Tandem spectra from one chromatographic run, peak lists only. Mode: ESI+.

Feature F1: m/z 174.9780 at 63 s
90.905/15
92.903/13
96.942/15
106.985/21
110.010/17
112.988/17
116.927/18
118.920/17
120.956/20
122.950/16
126.965/16
136.978/21
138.954/100
139.954/23
140.949/31
150.956/22
156.962/22
156.971/37
159.068/24
159.091/20
167.996/15
174.975/30

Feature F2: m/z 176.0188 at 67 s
116.931/13
117.932/15
120.952/54
122.951/20
125.017/19
126.990/28
128.059/23
138.954/100
139.949/20
140.958/39
156.962/65
157.965/16
158.972/20
168.965/21

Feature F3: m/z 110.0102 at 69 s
98.963/100

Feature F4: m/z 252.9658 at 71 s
100.993/41
112.960/29
115.075/37
130.010/26
135.118/29
138.093/31
162.884/29
183.913/38
185.928/26
190.963/47
198.927/94
200.931/30
209.933/29
210.999/30
213.929/26
216.937/32
216.967/31
217.938/29
218.939/36
234.952/100
236.945/26
236.968/38

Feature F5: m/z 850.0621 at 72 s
162.960/16
515.907/25
668.800/39
671.484/40
684.663/35
693.603/35
693.981/24
700.682/36
730.619/23
784.587/21
807.985/100
809.054/17

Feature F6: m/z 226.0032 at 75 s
96.938/38
101.947/34
114.928/27
115.961/35
118.946/27
120.954/41
126.949/32
128.039/29
128.966/35
134.049/34
136.922/28
138.965/100
156.974/34
158.897/31
159.991/29
166.963/34
167.965/32
173.924/45
174.991/44
184.967/33
200.976/34
222.944/46

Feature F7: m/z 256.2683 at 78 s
92.057/41
115.965/38
119.966/33
121.100/41
123.079/41
156.972/31
158.935/46
164.927/46
172.946/31
176.900/44
177.130/39
179.048/38
180.917/35
183.855/33
183.917/38
185.925/33
192.957/31
194.964/38
198.923/35
200.925/84
235.958/30
236.948/100

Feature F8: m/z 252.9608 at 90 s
109.068/40
126.983/35
135.118/36
140.913/41
148.120/31
182.124/36
182.841/37
186.950/32
190.894/31
191.913/42
193.903/42
198.930/80
199.945/42
200.928/37
208.908/43
216.944/100
217.939/39
234.947/50
235.069/33
235.936/46
236.948/35
237.842/36

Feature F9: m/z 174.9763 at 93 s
88.954/23
106.990/39
114.936/22
120.954/23
127.938/26
131.004/22
138.950/100
139.950/20
140.947/29
148.943/19
156.962/28
156.981/17
157.963/42
158.967/48
159.971/17
160.003/13
174.972/59

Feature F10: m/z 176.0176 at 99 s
100.023/28
100.959/35
116.936/35
120.953/100
122.952/39
124.952/11
127.075/48
138.951/83
139.947/21
140.957/30
141.080/9
152.012/14
156.960/90
157.948/36

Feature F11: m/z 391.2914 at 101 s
121.035/39
149.021/100
150.024/31
221.153/34
223.057/21
241.911/33
242.903/34
248.889/39
252.914/32
263.148/30
276.883/31
280.825/21
286.931/21
293.891/24
303.904/38
323.240/21
331.218/23
333.282/27
368.889/24
370.884/20
373.245/22
389.255/23

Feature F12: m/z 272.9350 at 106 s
140.119/51
140.931/29
155.896/25
157.014/37
158.930/33
170.931/23
173.905/51
194.892/32
194.914/33
198.929/100
199.897/50
208.931/41
212.926/29
216.944/42
217.862/36
226.938/42
228.949/52
234.957/64
236.896/40
236.953/32
238.908/35
242.958/23

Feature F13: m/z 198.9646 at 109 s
57.939/13
106.992/29
116.929/28
120.961/47
121.956/35
122.945/16
138.954/100
139.005/31
139.825/34
139.959/36
140.950/44
145.055/27
146.962/34
147.119/18
148.948/25
156.960/90
157.964/30
174.967/39
176.984/44
178.928/32

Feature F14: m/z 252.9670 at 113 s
120.949/7
134.945/20
136.924/21
137.969/21
152.953/17
158.920/12
165.905/17
167.921/23
170.962/14
180.925/11
184.911/21
194.911/14
198.931/100
198.972/5
199.933/16
200.919/9
201.108/13
202.933/19
216.936/43
224.979/9
234.954/75
235.952/16

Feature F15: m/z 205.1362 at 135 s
93.070/26
102.966/30
104.959/30
105.032/61
116.860/20
120.952/100
123.009/17
130.949/33
136.980/24
140.966/32
141.039/8
143.032/12
146.965/23
156.974/23
174.980/26
175.004/39
185.947/33

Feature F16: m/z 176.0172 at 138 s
54.010/17
92.903/19
106.961/31
116.931/13
116.984/34
120.954/22
122.946/17
125.063/28
137.969/22
138.949/77
140.958/22
143.990/23
148.977/24
150.016/22
150.956/23
152.950/9
156.960/100
158.961/22

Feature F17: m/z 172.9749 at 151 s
97.955/32
106.992/22
110.014/28
116.933/25
117.839/17
118.963/35
119.916/29
128.026/38
132.001/26
133.934/19
134.939/25
134.986/32
135.952/12
136.957/39
138.951/70
141.970/42
149.984/22
152.953/29
156.963/100
157.958/25
163.962/22

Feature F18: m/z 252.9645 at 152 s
119.052/35
138.970/32
158.928/29
176.894/23
180.921/31
181.979/25
188.889/21
191.938/36
194.911/31
198.818/23
198.928/67
199.919/26
200.925/62
208.100/26
216.936/100
218.897/22
224.176/31
228.001/23
234.914/27
234.949/74
236.934/31
250.852/22

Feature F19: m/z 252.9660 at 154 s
96.936/23
142.987/26
150.067/18
158.930/27
160.001/21
165.897/23
183.911/40
184.111/23
198.930/65
199.932/24
200.921/25
200.948/25
208.922/14
213.917/17
216.943/31
217.939/11
218.897/21
218.936/25
232.953/20
234.951/100
235.950/35
236.947/41

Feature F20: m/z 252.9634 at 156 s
74.050/28
104.959/25
109.060/21
150.970/25
176.900/21
184.971/23
195.030/21
196.919/27
198.930/100
199.930/20
200.911/28
200.936/30
208.919/23
209.951/25
211.149/31
216.938/34
234.170/19
234.953/42
235.943/28
240.878/29
242.927/23
252.961/45

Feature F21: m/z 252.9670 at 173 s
92.001/28
120.908/27
122.969/29
135.102/32
137.965/35
138.963/25
156.967/23
158.995/33
167.918/30
180.914/23
194.911/27
198.931/100
199.931/35
200.923/52
200.949/38
205.057/26
216.942/47
217.944/27
223.929/32
234.945/49
236.962/33
237.947/30

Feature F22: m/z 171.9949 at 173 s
100.953/34
116.936/41
124.975/38
129.070/41
138.950/100
156.961/57
156.988/28
157.900/23

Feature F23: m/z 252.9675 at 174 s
122.969/32
133.014/24
138.962/25
140.928/27
158.928/30
165.900/31
184.898/39
184.960/22
198.929/64
199.916/26
200.929/32
203.932/26
204.911/30
212.920/22
216.941/99
217.049/35
217.944/21
218.946/31
234.955/100
236.939/42
239.053/24
250.896/33

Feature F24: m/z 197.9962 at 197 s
106.994/35
112.952/41
116.933/63
120.949/40
122.945/36
128.021/34
135.088/37
136.922/36
138.953/100
139.945/40
140.959/50
140.985/41
146.970/34
152.951/39
156.959/81
157.959/40
158.971/79
160.989/34
164.948/41
174.975/87
176.977/36
179.107/37

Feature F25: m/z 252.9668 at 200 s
104.957/20
110.073/30
138.100/36
166.960/31
167.921/31
174.896/26
174.988/14
179.112/30
180.869/24
182.057/24
183.831/33
183.906/42
198.924/26
200.924/23
203.927/36
206.934/27
216.934/77
218.933/27
234.950/100
235.956/33
236.935/27
236.941/35

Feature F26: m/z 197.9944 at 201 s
102.948/27
105.077/28
120.949/31
122.947/31
128.953/35
134.945/38
138.952/59
138.988/33
140.967/71
156.967/72
158.121/13
158.166/19
159.958/27
160.966/42
162.957/21
166.960/26
168.965/36
174.972/100
175.972/25
176.967/40
181.976/36
187.069/35

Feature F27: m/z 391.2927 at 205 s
76.973/36
149.023/100
150.027/47
170.149/15
217.034/17
236.904/36
258.878/32
265.860/18
277.148/24
286.928/21
290.841/40
298.876/29
303.151/31
323.397/36
326.900/28
334.082/24
355.875/9
358.380/20
361.212/23

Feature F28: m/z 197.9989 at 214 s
106.994/33
116.932/38
116.977/67
120.962/38
127.023/21
128.019/25
133.065/38
135.943/23
136.917/32
136.964/44
137.965/35
138.949/64
138.963/74
140.957/44
156.962/32
157.981/32
158.973/37
169.967/30
173.942/48
174.976/100
175.972/26
176.978/71

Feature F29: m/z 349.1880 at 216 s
113.058/26
138.986/22
159.093/26
160.134/20
172.068/24
187.110/24
195.105/25
214.960/25
220.866/17
228.906/17
230.928/30
235.090/21
242.273/26
248.904/24
265.014/19
266.874/18
274.906/27
290.889/19
300.137/29
318.008/33
347.125/17
349.186/100

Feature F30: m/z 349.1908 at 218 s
139.052/55
169.006/45
178.125/33
195.003/87
205.128/69
205.138/58
211.022/100
245.905/22
256.893/65
258.939/22
301.141/75
306.891/73
327.030/35
332.926/56

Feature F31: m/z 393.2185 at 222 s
106.063/66
123.079/49
139.978/60
149.024/100
150.024/48
170.022/55
180.131/42
180.944/47
185.131/62
186.093/51
268.939/42
274.840/55
298.151/48
300.099/55
306.871/60
312.887/60
329.225/70
342.373/68
353.054/55
363.937/44
372.903/44
391.201/62

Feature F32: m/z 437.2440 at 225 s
110.071/65
127.111/39
163.046/52
175.107/41
182.059/55
194.078/51
213.126/41
214.917/46
234.015/63
243.141/59
246.127/45
300.875/39
305.147/39
313.206/100
315.811/56
325.178/65
327.984/41
338.923/45
342.852/38
346.117/48
350.865/41
435.199/58

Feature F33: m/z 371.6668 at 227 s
94.061/36
99.040/22
119.028/30
122.024/23
122.059/100
180.099/22
186.985/22
214.908/22
230.119/25
245.126/22
253.887/23
268.091/22
273.104/22
286.914/25
301.936/33
302.130/23
302.156/24
318.960/32
322.132/21
324.888/22
327.364/24
335.364/29

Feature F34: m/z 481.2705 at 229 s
164.072/52
272.036/85
272.874/82
301.131/74
302.092/54
303.096/54
304.970/61
307.865/52
308.893/56
309.813/56
319.881/72
346.214/75
370.186/62
373.199/93
379.837/56
382.896/100
396.787/67
398.844/62
407.351/87
411.027/56
414.804/80
474.132/64

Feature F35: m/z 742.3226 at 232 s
288.146/10
301.107/10
301.152/10
317.161/12
370.880/10
421.151/10
447.820/10
499.780/12
505.281/11
540.974/10
551.108/10
559.310/11
604.275/10
608.681/14
621.298/100
621.413/14
622.296/34
623.305/26
627.743/10
639.385/10
665.469/10
742.321/22

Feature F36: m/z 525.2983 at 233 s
129.102/51
145.063/69
172.099/82
199.180/78
207.060/91
245.135/84
252.915/78
337.836/95
340.130/53
365.940/56
387.862/80
394.479/100
401.783/62
403.252/53
427.898/62
451.928/56
464.204/69
477.893/93
498.184/62
509.940/71
522.193/62
522.634/76

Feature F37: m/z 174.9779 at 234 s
95.023/10
106.988/83
116.977/63
122.055/59
122.949/62
122.965/44
124.077/73
130.981/62
133.092/16
133.976/33
134.947/100
138.950/71
139.950/60
149.120/40
150.949/59
156.967/46

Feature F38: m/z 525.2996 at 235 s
161.032/88
199.115/97
223.072/75
267.141/77
305.878/79
312.974/74
318.100/68
324.121/93
328.882/70
332.226/84
338.121/74
365.830/82
372.964/68
379.853/75
381.876/93
430.859/89
438.356/86
457.253/95
494.742/68
509.836/100
523.221/75
523.744/72

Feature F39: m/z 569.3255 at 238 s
170.999/100
178.088/73
205.131/68
255.164/55
305.147/62
306.975/84
307.153/73
351.425/84
378.163/71
388.749/59
401.037/59
405.197/62
408.883/84
438.265/96
460.814/80
465.255/68
476.802/59
478.502/79
491.917/71
502.828/66
523.294/55
553.264/64

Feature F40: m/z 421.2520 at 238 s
121.102/85
122.063/81
135.037/77
141.025/67
149.027/90
187.010/96
214.969/73
239.096/79
241.181/73
283.918/88
288.951/75
291.953/87
313.203/81
331.213/87
342.859/88
358.362/77
361.375/69
375.833/100
387.087/75
403.116/88
419.161/83
419.240/73

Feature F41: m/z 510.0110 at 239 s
122.059/67
185.131/72
258.107/73
325.168/63
364.936/80
366.668/58
380.470/90
386.143/65
387.368/63
396.839/57
405.217/60
418.843/63
424.967/65
436.816/80
445.700/57
445.822/98
453.024/73
471.168/60
489.189/100
494.193/75
501.169/57
503.461/72

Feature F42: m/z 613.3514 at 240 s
107.974/73
221.097/64
268.196/73
281.168/57
296.147/63
306.975/64
350.064/61
364.180/71
367.175/71
379.926/66
436.795/66
439.294/59
462.559/84
469.481/77
478.925/57
480.481/100
502.114/54
505.446/59
508.170/57
514.155/73
540.775/64
543.885/80

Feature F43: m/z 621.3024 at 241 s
162.039/9
190.872/9
193.081/8
243.132/9
290.166/9
290.200/12
302.992/9
305.146/8
318.156/18
352.945/9
395.258/9
426.196/25
427.203/11
450.858/8
480.354/10
490.982/8
494.923/8
500.407/9
502.229/8
519.544/11
603.316/8
621.293/100

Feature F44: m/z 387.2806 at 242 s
96.989/11
101.059/9
122.061/10
138.091/10
149.023/9
178.121/35
187.029/11
199.037/10
204.120/9
205.131/100
205.251/9
206.127/11
216.862/11
237.112/11
253.006/9
278.007/9
328.882/14
332.875/11
342.874/13
352.869/10
353.379/10
365.906/9

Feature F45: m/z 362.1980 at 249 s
102.074/30
129.100/24
132.082/20
156.139/86
159.103/19
165.068/24
179.141/32
180.107/28
180.168/21
183.148/100
193.045/22
205.130/27
222.900/35
232.075/20
233.084/21
271.964/25
274.899/30
278.050/23
289.103/26
299.909/28
335.236/29
346.154/21

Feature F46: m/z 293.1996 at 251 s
107.049/53
137.104/52
139.134/41
140.110/50
140.142/43
158.121/41
175.107/54
183.939/39
190.933/44
193.120/52
196.085/43
202.126/46
203.055/39
204.120/40
207.117/38
212.102/100
223.141/45
231.095/39
240.110/45
245.082/44
254.909/49
257.113/41

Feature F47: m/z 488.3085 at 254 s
130.049/68
186.113/87
203.061/68
211.094/80
302.937/64
307.146/82
310.922/75
326.933/70
329.869/79
332.868/70
367.408/87
368.882/66
376.320/100
394.828/59
412.344/75
413.428/87
422.150/66
423.852/96
430.843/70
434.457/70
470.288/73
477.163/57

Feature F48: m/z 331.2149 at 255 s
130.047/16
141.092/13
152.063/19
167.099/12
199.087/14
216.888/14
219.062/14
223.105/13
227.875/19
231.004/17
234.941/13
243.903/17
246.971/13
255.094/13
255.148/12
256.083/13
269.929/14
283.922/12
310.862/13
314.021/12
329.190/25
331.212/100

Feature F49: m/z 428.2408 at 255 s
124.075/65
133.085/82
191.112/91
211.048/85
221.135/67
247.180/69
266.172/82
289.015/71
319.163/87
321.218/73
321.368/91
321.864/69
330.831/82
348.109/82
349.387/80
361.219/69
368.860/78
369.031/65
385.815/100
393.006/64
403.028/64
425.230/71

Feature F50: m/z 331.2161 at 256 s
98.056/54
109.100/54
112.076/65
122.083/76
134.940/60
135.009/55
187.113/51
201.015/54
210.915/55
222.924/67
231.113/49
243.862/72
244.889/59
246.118/54
250.909/54
259.839/60
260.928/55
262.861/67
270.882/53
275.183/78
297.121/54
329.193/100

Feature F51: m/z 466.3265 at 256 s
124.080/35
125.101/38
158.086/41
159.116/35
164.115/41
165.124/34
177.127/40
198.108/34
199.145/56
203.180/44
207.854/37
209.132/61
213.164/57
223.149/36
227.145/34
227.178/38
253.136/35
319.240/50
320.252/52
337.250/76
405.377/37
412.286/100

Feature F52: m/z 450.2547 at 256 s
129.057/63
133.079/80
140.140/54
147.073/62
147.180/68
149.023/52
164.914/51
170.068/88
188.108/83
222.143/55
224.940/71
237.039/69
247.136/78
298.942/65
333.871/52
338.876/72
353.888/62
356.116/69
361.178/100
400.347/57
402.840/68
413.872/62

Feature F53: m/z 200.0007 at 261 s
86.932/26
106.992/52
109.101/29
120.991/26
127.010/26
137.029/31
138.948/28
138.965/30
140.956/52
142.937/42
147.059/33
149.945/30
151.005/28
156.962/100
158.973/49
159.116/25
170.105/33
174.978/28
176.983/36
177.973/24
192.979/38
194.025/29

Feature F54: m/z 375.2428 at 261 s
183.137/73
187.015/38
218.097/70
222.027/100
251.028/56
270.894/94
279.212/44
287.056/67
294.024/68
295.189/51
295.883/92
300.185/30
313.256/51
318.857/62
322.228/56
336.867/65
342.984/83
354.877/86
356.190/33
356.893/40
357.205/38
362.904/54

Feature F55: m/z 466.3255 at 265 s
149.098/29
158.084/44
171.116/20
185.131/21
209.134/57
211.150/21
213.163/37
227.142/35
227.175/20
240.178/24
241.162/19
245.126/21
299.024/20
305.902/18
319.239/73
320.244/31
328.103/18
337.252/100
412.281/84
413.287/26
430.304/18
463.283/28

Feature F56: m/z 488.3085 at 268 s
107.051/71
126.974/66
175.078/76
239.056/83
239.130/70
259.137/90
273.035/100
292.055/63
311.346/97
327.044/75
339.015/95
355.872/86
370.221/63
373.299/95
373.922/88
377.862/76
382.195/71
392.824/70
413.326/68
414.261/63
428.857/71
446.865/66

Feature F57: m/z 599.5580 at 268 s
141.146/59
147.105/79
215.180/51
233.108/49
337.244/65
339.143/65
401.272/69
412.275/49
460.403/52
460.720/72
486.420/60
487.429/100
487.478/53
495.969/65
504.276/87
509.778/55
512.721/52
519.517/49
523.786/59
526.175/49
534.324/67
552.778/52

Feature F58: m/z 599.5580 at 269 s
140.162/26
245.172/11
321.296/15
408.883/15
427.070/12
431.301/18
437.200/12
454.805/11
459.934/12
475.802/18
477.858/15
486.788/10
487.447/13
488.417/12
491.383/15
501.262/10
572.311/13
579.997/17
584.213/12
596.331/11
597.367/16
599.550/100

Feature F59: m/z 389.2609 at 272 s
146.057/65
149.020/100
191.070/95
204.092/79
205.128/67
223.108/68
254.903/61
258.123/88
260.918/61
275.831/79
283.101/65
306.832/86
311.898/61
313.080/54
314.197/46
324.372/74
332.208/60
335.251/60
338.872/70
355.853/54
365.910/47
387.235/61

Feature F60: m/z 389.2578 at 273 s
116.064/37
129.061/27
149.024/100
188.056/33
205.085/37
205.134/28
207.054/36
242.146/32
254.894/31
255.164/41
269.965/34
270.891/43
273.101/31
277.098/35
280.865/33
281.856/40
284.153/31
324.182/33
325.904/31
332.208/29
343.191/32
364.925/32

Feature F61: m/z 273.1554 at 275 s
56.978/72
105.071/57
122.077/62
123.119/48
130.065/52
163.077/59
167.009/49
171.037/60
175.086/51
194.170/56
195.111/64
197.020/55
197.090/74
205.117/58
213.080/57
214.147/67
234.960/62
235.961/65
244.126/69
250.105/49
253.132/100
256.096/59

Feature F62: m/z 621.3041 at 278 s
182.083/19
196.097/20
197.098/20
245.132/22
299.142/52
300.138/21
301.152/100
302.166/22
305.144/23
318.154/21
346.959/22
439.207/19
441.262/22
474.770/29
500.241/57
501.247/33
517.026/20
527.304/19
539.656/24
559.273/20
603.275/36
604.281/25

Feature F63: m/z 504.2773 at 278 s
173.130/100
253.197/57
259.115/66
267.086/72
312.992/58
316.895/58
320.373/90
331.229/69
353.222/66
360.652/75
373.857/75
381.146/60
384.874/60
409.797/67
410.862/61
413.189/54
414.152/58
451.049/78
465.664/66
470.202/58
479.810/87
483.282/67

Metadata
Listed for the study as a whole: Acropora, Porites
Mass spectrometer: maXis
Sample: extract: 70% methanol; setting: Starbuck island; method: maXis qTOF positive mode; transect sample: D; material: coral or algae tissue disc
Study: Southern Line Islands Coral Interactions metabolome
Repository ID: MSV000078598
